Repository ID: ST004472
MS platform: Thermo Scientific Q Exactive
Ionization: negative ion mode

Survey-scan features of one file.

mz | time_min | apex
136.015 | 2.93 | 6.7e4
217.062 | 2.94 | 1.0e5
346.260 | 2.94 | 7.5e4
181.035 | 2.94 | 5.1e4
146.024 | 2.95 | 3.7e5
136.026 | 2.95 | 7.5e4
380.032 | 2.96 | 4.7e4
132.056 | 2.97 | 3.0e5
121.072 | 2.97 | 3.6e4
146.061 | 2.99 | 1.2e5
219.106 | 2.99 | 5.9e4
139.007 | 2.99 | 4.7e4
311.150 | 3.00 | 6.9e4
339.927 | 3.01 | 3.6e4
114.936 | 3.02 | 3.3e5
157.997 | 3.02 | 1.5e5
100.004 | 3.02 | 4.1e4
110.025 | 3.02 | 3.8e4
128.071 | 3.02 | 3.6e4
885.548 | 3.03 | 8.0e4
514.283 | 3.03 | 6.7e4
158.124 | 3.04 | 3.1e5
139.015 | 3.04 | 4.3e4
108.045 | 3.05 | 4.1e4
790.539 | 3.05 | 3.9e4
766.539 | 3.06 | 1.4e5
762.507 | 3.06 | 5.3e4
174.056 | 3.07 | 3.6e5
738.507 | 3.07 | 5.9e4
158.125 | 3.09 | 3.2e5
242.176 | 3.09 | 7.9e4
181.077 | 3.09 | 5.6e4
157.998 | 3.10 | 3.0e5
134.894 | 3.10 | 1.4e5
167.061 | 3.10 | 6.9e4
136.891 | 3.10 | 4.1e4
120.056 | 3.10 | 3.6e4
172.040 | 3.11 | 1.7e5
92.025 | 3.11 | 1.2e5
868.606 | 3.11 | 7.5e4
222.052 | 3.11 | 6.8e4
842.555 | 3.11 | 6.0e4
71.013 | 3.11 | 5.4e4
166.051 | 3.11 | 5.0e4
84.020 | 3.11 | 4.7e4
816.575 | 3.11 | 4.2e4
149.001 | 3.12 | 3.8e5
87.045 | 3.12 | 3.0e5
158.124 | 3.12 | 2.8e5
208.934 | 3.12 | 2.1e5
85.029 | 3.12 | 1.7e5
239.032 | 3.12 | 1.7e5
137.024 | 3.12 | 1.3e5
93.034 | 3.12 | 1.3e5
251.013 | 3.12 | 9.9e4
242.007 | 3.12 | 9.8e4
149.024 | 3.12 | 8.5e4
210.931 | 3.12 | 8.4e4
241.073 | 3.12 | 7.6e4
95.010 | 3.12 | 7.0e4
167.020 | 3.12 | 6.4e4
840.575 | 3.12 | 6.2e4
242.103 | 3.12 | 6.1e4
870.586 | 3.12 | 5.9e4
235.181 | 3.12 | 5.5e4
170.082 | 3.12 | 3.8e4
161.035 | 3.12 | 3.6e4
157.997 | 3.13 | 2.1e5
224.165 | 3.13 | 1.5e5
91.022 | 3.13 | 1.2e5
250.981 | 3.13 | 7.4e4
286.912 | 3.13 | 5.2e4
179.011 | 3.13 | 3.8e4
117.056 | 3.13 | 3.6e4
96.977 | 3.14 | 1.7e5
95.980 | 3.15 | 2.2e5
125.899 | 3.15 | 1.3e5
148.906 | 3.15 | 6.8e4
105.989 | 3.16 | 4.0e5
278.000 | 3.16 | 2.7e5
194.906 | 3.16 | 1.2e5
314.931 | 3.16 | 3.7e4
236.953 | 3.18 | 7.9e4
127.897 | 3.18 | 6.5e4
125.900 | 3.19 | 1.8e5
146.966 | 3.20 | 3.7e5
119.035 | 3.20 | 4.9e4
237.950 | 3.20 | 4.0e4
196.994 | 3.21 | 4.1e5
99.006 | 3.21 | 2.6e5
166.983 | 3.21 | 1.7e5
232.924 | 3.21 | 1.3e5
148.906 | 3.21 | 8.6e4
320.047 | 3.21 | 7.6e4
95.010 | 3.21 | 6.6e4
313.931 | 3.22 | 2.0e5
232.979 | 3.22 | 1.6e5
215.837 | 3.22 | 7.6e4
113.022 | 3.22 | 6.2e4
181.009 | 3.23 | 1.0e5
135.031 | 3.23 | 5.6e4
162.960 | 3.23 | 4.6e4
355.978 | 3.23 | 4.1e4
174.954 | 3.24 | 9.0e4
156.991 | 3.24 | 7.8e4
254.961 | 3.24 | 6.8e4
204.970 | 3.24 | 6.0e4
188.939 | 3.24 | 4.1e4
173.957 | 3.25 | 1.3e5
197.994 | 3.25 | 3.7e4
248.080 | 3.25 | 3.7e4
157.998 | 3.26 | 2.5e5
178.983 | 3.26 | 4.4e4
176.983 | 3.26 | 4.3e4
146.908 | 3.27 | 2.3e5
221.030 | 3.27 | 7.2e4
156.944 | 3.27 | 4.2e4
194.939 | 3.28 | 7.5e4
155.947 | 3.28 | 6.1e4
149.944 | 3.28 | 4.8e4
157.997 | 3.29 | 3.9e5
147.946 | 3.29 | 1.1e5
310.902 | 3.29 | 5.3e4
148.906 | 3.30 | 1.0e5
165.894 | 3.30 | 8.0e4
100.985 | 3.30 | 6.8e4
158.125 | 3.31 | 3.3e5
186.973 | 3.31 | 5.7e4
78.941 | 3.31 | 3.7e4
163.896 | 3.32 | 8.6e4
72.009 | 3.33 | 5.9e4
158.124 | 3.34 | 4.0e5
167.851 | 3.34 | 3.2e5
108.996 | 3.34 | 3.1e5
116.071 | 3.34 | 1.1e5
148.906 | 3.34 | 9.7e4
294.931 | 3.35 | 1.8e5
171.847 | 3.35 | 1.3e5
188.035 | 3.35 | 7.5e4
253.883 | 3.35 | 6.1e4
157.053 | 3.36 | 1.0e5
303.681 | 3.36 | 6.6e4
80.940 | 3.36 | 4.3e4
336.978 | 3.36 | 3.9e4
182.824 | 3.37 | 8.7e4
94.951 | 3.37 | 7.2e4
224.763 | 3.37 | 5.6e4
338.976 | 3.37 | 4.6e4
330.861 | 3.38 | 1.9e5
222.764 | 3.38 | 8.0e4
169.017 | 3.38 | 6.9e4
255.881 | 3.38 | 6.1e4
305.023 | 3.38 | 6.0e4
301.683 | 3.38 | 5.1e4
180.827 | 3.38 | 4.9e4
256.879 | 3.38 | 4.6e4
191.090 | 3.38 | 4.4e4
215.082 | 3.38 | 3.8e4
296.929 | 3.39 | 1.7e5
148.906 | 3.39 | 7.4e4
184.822 | 3.39 | 4.6e4
169.040 | 3.41 | 7.3e4
156.065 | 3.41 | 6.8e4
78.941 | 3.41 | 4.5e4
91.055 | 3.41 | 3.8e4
144.100 | 3.43 | 1.2e5
188.017 | 3.43 | 4.2e4
190.087 | 3.44 | 3.2e5
148.906 | 3.45 | 8.8e4
164.043 | 3.45 | 5.2e4
122.024 | 3.45 | 3.7e4
143.991 | 3.46 | 1.3e5
159.058 | 3.47 | 2.0e5
94.951 | 3.47 | 5.6e4
218.082 | 3.48 | 6.1e4
157.077 | 3.48 | 3.8e4
95.010 | 3.49 | 5.7e4
78.941 | 3.49 | 3.8e4
80.894 | 3.49 | 3.7e4
176.071 | 3.50 | 2.4e5
159.058 | 3.50 | 2.1e5
144.101 | 3.50 | 1.7e5
80.940 | 3.50 | 5.0e4
157.053 | 3.51 | 1.4e5
144.100 | 3.53 | 1.6e5
161.043 | 3.54 | 6.8e4
156.045 | 3.55 | 6.4e4
146.052 | 3.57 | 7.0e4
225.139 | 3.59 | 4.2e4
129.009 | 3.60 | 4.6e4
283.111 | 3.60 | 4.1e4
442.332 | 3.60 | 4.0e4
130.931 | 3.61 | 3.8e4
146.061 | 3.63 | 9.8e4
281.248 | 3.64 | 2.5e5
361.064 | 3.64 | 7.7e4
285.271 | 3.64 | 6.9e4
169.077 | 3.64 | 5.7e4
144.101 | 3.65 | 1.5e5
309.170 | 3.65 | 5.3e4
159.001 | 3.65 | 4.6e4
95.010 | 3.65 | 4.3e4
158.125 | 3.67 | 4.0e5
257.239 | 3.67 | 9.9e4
157.053 | 3.67 | 8.1e4
143.990 | 3.68 | 1.4e5
283.112 | 3.68 | 4.5e4
158.124 | 3.71 | 3.5e5
144.100 | 3.71 | 1.1e5
96.960 | 3.71 | 6.1e4
414.301 | 3.71 | 5.2e4
279.233 | 3.72 | 5.7e4
92.025 | 3.72 | 3.8e4
255.103 | 3.73 | 9.6e4
94.951 | 3.73 | 4.3e4
255.101 | 3.74 | 9.5e4
221.082 | 3.74 | 6.3e4
447.134 | 3.75 | 1.3e5
257.239 | 3.75 | 1.1e5
248.997 | 3.77 | 1.3e5
157.998 | 3.78 | 2.6e5
92.050 | 3.80 | 1.8e5
269.248 | 3.80 | 7.5e4
95.010 | 3.80 | 4.3e4
255.362 | 3.81 | 9.9e4
211.036 | 3.81 | 6.8e4
188.905 | 3.81 | 6.1e4
120.045 | 3.82 | 6.8e4
255.103 | 3.84 | 1.1e5
255.364 | 3.84 | 9.4e4
143.991 | 3.84 | 4.9e4
96.960 | 3.86 | 4.2e4
315.254 | 3.88 | 4.3e4
158.124 | 3.89 | 2.0e5
181.941 | 3.89 | 3.7e4
356.171 | 3.92 | 2.8e5
181.077 | 3.92 | 1.5e5
237.109 | 3.94 | 4.3e4
241.217 | 3.95 | 1.3e5
357.175 | 3.95 | 5.1e4
158.125 | 3.96 | 1.7e5
158.125 | 4.00 | 1.5e5
96.960 | 4.01 | 2.5e5
264.008 | 4.04 | 1.7e5
295.183 | 4.04 | 5.4e4
100.992 | 4.04 | 4.2e4
101.057 | 4.04 | 3.8e4
118.030 | 4.06 | 3.1e5
258.921 | 4.06 | 1.5e5
198.954 | 4.06 | 1.2e5
221.104 | 4.06 | 1.0e5
418.325 | 4.06 | 7.1e4
282.073 | 4.06 | 6.9e4
222.990 | 4.06 | 6.3e4
253.123 | 4.06 | 4.6e4
163.113 | 4.06 | 4.2e4
177.030 | 4.06 | 4.2e4
257.924 | 4.06 | 3.7e4
146.966 | 4.09 | 3.5e5
205.159 | 4.09 | 6.5e4
339.927 | 4.09 | 6.2e4
159.009 | 4.09 | 5.7e4
124.984 | 4.09 | 5.5e4
161.108 | 4.09 | 4.7e4
167.061 | 4.11 | 3.4e5
96.977 | 4.11 | 2.2e5
95.010 | 4.11 | 1.1e5
81.046 | 4.11 | 8.5e4
156.103 | 4.11 | 5.3e4
90.035 | 4.11 | 5.1e4
179.035 | 4.13 | 4.1e5
186.077 | 4.13 | 6.4e4
149.969 | 4.13 | 5.7e4
136.026 | 4.13 | 4.6e4
196.994 | 4.16 | 3.4e5
120.016 | 4.16 | 1.5e5
105.979 | 4.16 | 1.2e5
249.088 | 4.16 | 1.2e5
365.117 | 4.16 | 1.2e5
167.019 | 4.16 | 1.1e5
313.078 | 4.16 | 8.1e4
105.046 | 4.16 | 7.7e4
174.954 | 4.16 | 6.6e4
96.985 | 4.16 | 6.6e4
226.995 | 4.16 | 5.8e4
77.969 | 4.16 | 5.4e4
238.018 | 4.16 | 4.4e4
328.109 | 4.16 | 4.2e4
131.061 | 4.16 | 4.2e4
357.938 | 4.16 | 3.7e4
95.980 | 4.18 | 4.1e5
236.105 | 4.18 | 3.9e5
183.066 | 4.18 | 3.4e5
221.154 | 4.18 | 2.8e5
239.059 | 4.18 | 2.4e5
165.040 | 4.18 | 2.1e5
401.087 | 4.18 | 1.8e5
107.050 | 4.18 | 1.5e5
223.028 | 4.18 | 1.2e5
301.119 | 4.18 | 1.1e5
213.186 | 4.18 | 1.1e5
331.267 | 4.18 | 1.1e5
205.062 | 4.18 | 1.0e5
232.979 | 4.18 | 8.8e4
235.121 | 4.18 | 8.5e4
352.213 | 4.18 | 8.0e4
220.147 | 4.18 | 7.5e4
185.082 | 4.18 | 6.6e4
269.248 | 4.18 | 6.5e4
215.119 | 4.18 | 6.3e4
214.108 | 4.18 | 5.9e4
120.056 | 4.18 | 5.2e4
325.184 | 4.18 | 4.9e4
112.004 | 4.18 | 4.9e4
213.015 | 4.18 | 4.9e4
221.030 | 4.18 | 4.6e4
78.967 | 4.18 | 4.5e4
244.137 | 4.18 | 4.2e4
300.114 | 4.18 | 4.0e4
132.082 | 4.21 | 4.2e5
185.154 | 4.21 | 3.7e5
297.243 | 4.21 | 3.4e5
176.071 | 4.21 | 2.8e5
181.017 | 4.21 | 2.4e5
147.012 | 4.21 | 2.0e5
512.268 | 4.21 | 1.8e5
137.986 | 4.21 | 1.3e5
156.001 | 4.21 | 1.3e5
391.288 | 4.21 | 1.2e5
152.046 | 4.21 | 1.1e5
153.067 | 4.21 | 8.0e4
309.170 | 4.21 | 7.5e4
236.165 | 4.21 | 7.5e4
122.976 | 4.21 | 7.0e4
78.986 | 4.21 | 6.5e4
291.114 | 4.21 | 6.0e4
91.022 | 4.21 | 5.5e4
351.221 | 4.21 | 5.3e4
308.186 | 4.21 | 4.6e4
218.987 | 4.21 | 4.3e4
311.168 | 4.21 | 4.1e4
78.919 | 4.23 | 3.6e5
166.051 | 4.23 | 3.5e5
135.945 | 4.23 | 2.5e5
151.040 | 4.23 | 2.0e5
108.045 | 4.23 | 1.9e5
191.979 | 4.23 | 1.9e5
99.009 | 4.23 | 1.8e5
167.020 | 4.23 | 1.6e5
196.025 | 4.23 | 1.4e5
253.144 | 4.23 | 1.3e5
287.104 | 4.23 | 1.3e5
98.949 | 4.23 | 1.2e5
330.919 | 4.23 | 1.1e5
108.021 | 4.23 | 1.1e5
158.028 | 4.23 | 1.1e5
295.228 | 4.23 | 1.0e5
145.087 | 4.23 | 9.5e4
137.940 | 4.23 | 9.5e4
84.009 | 4.23 | 9.5e4
167.035 | 4.23 | 8.9e4
209.154 | 4.23 | 8.9e4
180.030 | 4.23 | 8.3e4
113.024 | 4.23 | 7.2e4
136.991 | 4.23 | 7.2e4
138.056 | 4.23 | 7.0e4
312.908 | 4.23 | 6.7e4
253.087 | 4.23 | 6.5e4
166.014 | 4.23 | 6.3e4
191.107 | 4.23 | 6.1e4
327.181 | 4.23 | 6.0e4
79.957 | 4.23 | 5.3e4
112.999 | 4.23 | 5.2e4
103.040 | 4.23 | 5.2e4
358.083 | 4.23 | 5.0e4
145.050 | 4.23 | 5.0e4
141.046 | 4.23 | 4.6e4
167.071 | 4.23 | 4.4e4
144.101 | 4.23 | 4.4e4
213.045 | 4.23 | 4.3e4
127.040 | 4.23 | 4.2e4
99.020 | 4.23 | 4.1e4
183.139 | 4.23 | 4.0e4
225.062 | 4.23 | 4.0e4
131.037 | 4.25 | 4.0e5
93.034 | 4.25 | 3.9e5
165.055 | 4.25 | 3.1e5
131.069 | 4.25 | 3.0e5
118.066 | 4.25 | 2.9e5
271.228 | 4.25 | 2.9e5
329.152 | 4.25 | 2.9e5
92.050 | 4.25 | 2.7e5
299.259 | 4.25 | 2.6e5
165.019 | 4.25 | 2.5e5
116.928 | 4.25 | 2.4e5
149.024 | 4.25 | 2.3e5
92.928 | 4.25 | 2.1e5
187.054 | 4.25 | 2.0e5
189.067 | 4.25 | 1.6e5
227.028 | 4.25 | 1.5e5
